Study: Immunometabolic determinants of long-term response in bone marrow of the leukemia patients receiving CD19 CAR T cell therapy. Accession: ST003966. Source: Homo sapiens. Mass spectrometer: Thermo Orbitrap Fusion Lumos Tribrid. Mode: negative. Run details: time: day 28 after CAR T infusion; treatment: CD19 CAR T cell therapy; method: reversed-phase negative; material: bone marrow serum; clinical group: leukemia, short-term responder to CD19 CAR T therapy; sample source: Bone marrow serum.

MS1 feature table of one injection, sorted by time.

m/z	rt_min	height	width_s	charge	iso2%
377.0045	9.14	9.4e5	54	-	-
359.0139	9.14	7.0e5	47	-	-
343.0196	9.14	6.7e5	62	-	-
383.0316	9.14	4.1e5	42	-	-
331.0212	9.14	3.9e5	138	-	-
392.9802	9.14	3.8e5	7	-	-
471.0469	9.14	3.4e5	33	-	-
320.9792	9.14	2.6e5	4	-	-
449.3278	9.15	1.1e6	3	-	-
195.1390	9.15	1.0e6	2	-	-
495.3328	9.15	7.9e5	4	-	-
399.0262	9.15	7.5e5	52	-	-
389.0229	9.15	5.5e5	44	-	-
359.0328	9.15	3.3e5	54	-	-
491.0539	9.15	3.1e5	36	-	-
573.0198	9.15	2.6e5	10	-	-
475.0593	9.15	2.1e5	7	-	-
233.0040	9.15	2.1e5	4	-	-
330.9825	9.16	4.0e5	39	-	-
547.0417	9.16	3.3e5	33	-	-
143.0714	9.16	2.3e5	14	-	-
687.5454	9.16	2.2e5	5	-	-
592.3626	9.17	5.3e5	14	-	-
533.3337	9.17	3.8e5	4	-	-
303.0252	9.18	2.3e5	3	-	-
321.1475	9.19	6.8e5	6	-	-
393.0358	9.19	3.2e5	30	-	-
583.0227	9.19	2.4e5	9	-	-
397.1692	9.20	4.4e5	6	-	-
336.9732	9.20	2.5e5	5	-	-
341.2335	9.21	5.3e5	7	-	-
391.0394	9.21	2.6e5	41	-	-
555.0089	9.21	2.5e5	4	-	-
609.0390	9.21	2.4e5	10	-	-
433.2365	9.21	2.4e5	4	-	-
585.0185	9.21	2.3e5	3	-	-
323.1632	9.22	4.8e5	4	-	-
397.2234	9.23	1.1e6	3	-	-
375.0070	9.24	9.9e5	38	-	-
387.0075	9.24	8.6e5	46	-	-
